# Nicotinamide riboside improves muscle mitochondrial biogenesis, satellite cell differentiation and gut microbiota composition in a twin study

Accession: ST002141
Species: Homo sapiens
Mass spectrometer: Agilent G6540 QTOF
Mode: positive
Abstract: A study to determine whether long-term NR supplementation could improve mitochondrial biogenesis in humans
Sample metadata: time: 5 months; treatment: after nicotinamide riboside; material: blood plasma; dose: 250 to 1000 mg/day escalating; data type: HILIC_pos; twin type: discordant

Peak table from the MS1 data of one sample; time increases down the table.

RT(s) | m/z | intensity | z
24 | 64.016 | 7.5e2 | -
25 | 645.497 | 6.4e2 | -
26 | 681.344 | 2.4e3 | -
26 | 529.427 | 1.5e3 | -
27 | 311.312 | 2.2e3 | -
27 | 427.356 | 2.0e3 | -
27 | 610.318 | 1.6e3 | -
27 | 607.254 | 1.6e3 | -
28 | 584.472 | 2.3e3 | -
28 | 637.510 | 2.0e3 | -
28 | 541.451 | 2.0e3 | -
28 | 363.311 | 2.0e3 | -
28 | 600.316 | 1.9e3 | -
28 | 239.163 | 1.8e3 | -
28 | 497.421 | 1.8e3 | -
28 | 503.409 | 1.7e3 | -
28 | 443.349 | 1.7e3 | -
28 | 301.216 | 1.2e3 | -
29 | 276.196 | 2.0e3 | -
29 | 372.346 | 2.0e3 | -
29 | 150.128 | 2.0e3 | -
29 | 717.408 | 1.8e3 | -
29 | 293.211 | 1.7e3 | -
29 | 221.081 | 2.3e3 | -
29 | 303.231 | 2.1e3 | -
29 | 644.496 | 2.0e3 | -
29 | 311.223 | 1.8e3 | -
29 | 178.159 | 1.3e3 | -
29 | 255.159 | 1.2e3 | -
30 | 378.213 | 1.7e3 | -
30 | 455.272 | 1.6e3 | -
30 | 333.299 | 9.9e2 | -
30 | 322.283 | 9.4e2 | -
30 | 580.301 | 9.3e2 | -
31 | 251.150 | 2.2e3 | -
31 | 810.413 | 1.7e3 | -
31 | 347.222 | 1.5e3 | -
31 | 938.459 | 1.1e3 | -
31 | 303.139 | 8.5e2 | -
31 | 383.331 | 7.9e2 | -
31 | 940.473 | 1.9e3 | -
31 | 882.436 | 1.9e3 | 1
31 | 172.133 | 1.7e3 | -
31 | 754.385 | 1.6e3 | 1
31 | 105.954 | 1.5e3 | -
31 | 1012.497 | 1.4e3 | 1
31 | 708.347 | 1.3e3 | -
31 | 766.383 | 1.2e3 | -
31 | 135.116 | 1.2e3 | -
31 | 494.262 | 1.2e3 | -
31 | 1056.523 | 1.1e3 | -
31 | 391.340 | 9.4e2 | -
31 | 753.379 | 9.2e2 | -
31 | 285.298 | 8.8e2 | -
31 | 480.246 | 7.7e2 | -
32 | 666.336 | 2.2e3 | -
32 | 468.441 | 2.1e3 | -
32 | 336.321 | 2.0e3 | -
32 | 768.400 | 2.0e3 | -
32 | 111.117 | 1.7e3 | -
32 | 840.424 | 1.6e3 | -
32 | 1070.538 | 1.6e3 | -
32 | 667.337 | 1.5e3 | -
32 | 733.367 | 1.4e3 | -
32 | 968.474 | 1.4e3 | 1
32 | 710.361 | 1.3e3 | -
32 | 285.124 | 1.2e3 | -
32 | 557.446 | 1.0e3 | -
32 | 838.410 | 1.0e3 | 1
32 | 798.408 | 8.4e2 | -
32 | 256.264 | 7.8e2 | -
32 | 898.462 | 2.3e3 | 1
32 | 926.460 | 2.1e3 | 1
32 | 884.446 | 2.0e3 | 1
32 | 559.277 | 1.8e3 | -
32 | 796.397 | 1.8e3 | -
32 | 970.485 | 1.6e3 | 1
32 | 123.098 | 1.3e3 | -
32 | 896.448 | 1.3e3 | -
32 | 678.334 | 1.3e3 | -
32 | 1200.599 | 1.2e3 | -
32 | 148.112 | 1.2e3 | -
32 | 1098.536 | 1.1e3 | -
32 | 489.233 | 1.1e3 | -
32 | 1026.509 | 1.1e3 | -
32 | 826.411 | 9.3e2 | -
32 | 429.302 | 8.1e2 | -
32 | 240.196 | 8.0e2 | -
32 | 385.349 | 7.8e2 | -
32 | 585.476 | 7.1e2 | -
32 | 168.123 | 6.5e2 | -
33 | 212.145 | 2.0e3 | -
33 | 530.284 | 1.9e3 | -
33 | 447.311 | 1.8e3 | -
33 | 1028.527 | 1.8e3 | 1
33 | 1158.586 | 1.6e3 | -
33 | 257.223 | 1.4e3 | -
33 | 599.253 | 1.3e3 | -
33 | 677.304 | 1.3e3 | -
33 | 1014.508 | 1.3e3 | 1
33 | 1100.548 | 1.0e3 | -
33 | 1330.661 | 9.5e2 | -
33 | 1142.559 | 9.2e2 | -
33 | 863.428 | 9.2e2 | -
33 | 143.118 | 9.1e2 | -
33 | 821.414 | 8.3e2 | -
33 | 870.433 | 7.3e2 | -
33 | 358.093 | 6.6e2 | -
33 | 1272.624 | 6.0e2 | -
34 | 607.296 | 1.9e3 | -
34 | 139.123 | 1.8e3 | -
34 | 1144.574 | 1.5e3 | -
34 | 146.063 | 1.3e3 | -
34 | 1057.526 | 9.3e2 | -
34 | 854.435 | 9.0e2 | -
34 | 1156.576 | 8.3e2 | -
34 | 956.475 | 7.8e2 | -
34 | 538.537 | 7.1e2 | -
34 | 869.440 | 5.9e2 | -
34 | 230.249 | 1.8e3 | -
34 | 986.510 | 9.8e2 | -
34 | 1288.647 | 8.9e2 | -
34 | 1274.631 | 7.2e2 | -
34 | 1230.611 | 7.2e2 | -
35 | 442.160 | 2.1e3 | -
35 | 191.072 | 1.7e3 | -
35 | 165.069 | 1.2e3 | -
35 | 128.107 | 1.1e3 | -
35 | 935.382 | 8.6e2 | -
35 | 356.193 | 8.2e2 | -
35 | 97.065 | 1.8e3 | -
35 | 532.297 | 1.8e3 | -
35 | 205.077 | 1.6e3 | -
35 | 736.345 | 9.6e2 | -
35 | 529.206 | 4.9e2 | -
36 | 155.118 | 1.4e3 | -
36 | 273.222 | 1.2e3 | -
36 | 162.128 | 1.1e3 | -
36 | 282.281 | 1.0e3 | -
36 | 176.143 | 6.1e2 | -
36 | 213.195 | 4.7e2 | -
37 | 195.149 | 9.0e2 | -
37 | 347.315 | 5.8e2 | -
37 | 226.159 | 1.7e3 | -
37 | 182.190 | 1.6e3 | -
37 | 710.204 | 7.3e2 | -
37 | 195.185 | 6.8e2 | -
37 | 559.452 | 5.9e2 | -
37 | 498.401 | 5.6e2 | -
37 | 998.488 | 5.3e2 | -
37 | 283.174 | 4.8e2 | -
38 | 631.239 | 1.7e3 | -
38 | 363.219 | 1.4e3 | -
38 | 647.235 | 1.1e3 | 1
38 | 182.153 | 9.7e2 | -
38 | 105.954 | 9.6e2 | -
38 | 315.136 | 8.8e2 | -
38 | 707.492 | 8.8e2 | 1
38 | 242.222 | 7.7e2 | -
38 | 565.566 | 7.3e2 | -
38 | 289.295 | 7.0e2 | -
38 | 198.185 | 5.9e2 | -
38 | 1162.587 | 4.1e2 | -
38 | 336.318 | 1.9e3 | -
38 | 178.159 | 1.7e3 | -
38 | 156.103 | 1.6e3 | -
38 | 649.248 | 1.3e3 | -
38 | 154.086 | 1.3e3 | -
38 | 123.116 | 1.1e3 | -
38 | 282.278 | 9.5e2 | -
38 | 218.079 | 7.2e2 | -
38 | 214.182 | 6.7e2 | -
38 | 440.357 | 5.3e2 | -
38 | 1128.551 | 4.5e2 | -
39 | 169.097 | 2.1e3 | -
39 | 226.216 | 1.3e3 | -
39 | 316.321 | 8.4e2 | -
39 | 440.377 | 6.3e2 | -
40 | 843.608 | 2.1e3 | -
40 | 172.169 | 1.0e3 | -
40 | 826.655 | 2.3e3 | -
40 | 164.143 | 4.5e2 | -
41 | 472.341 | 2.1e3 | -
42 | 690.541 | 1.6e3 | -
42 | 446.326 | 1.2e3 | -
42 | 166.063 | 1.1e3 | -
42 | 414.356 | 9.0e2 | -
42 | 496.339 | 8.2e2 | -
43 | 386.327 | 2.4e3 | -
43 | 123.055 | 1.4e3 | -
43 | 133.085 | 7.3e2 | -
43 | 1560.131 | 1.6e3 | -
43 | 89.059 | 1.4e3 | -
43 | 196.170 | 1.2e3 | -
43 | 688.521 | 4.5e2 | -
44 | 821.609 | 2.2e3 | -
44 | 799.577 | 2.2e3 | -
44 | 1482.089 | 1.8e3 | 1
44 | 1558.130 | 1.5e3 | -
44 | 825.581 | 1.1e3 | -
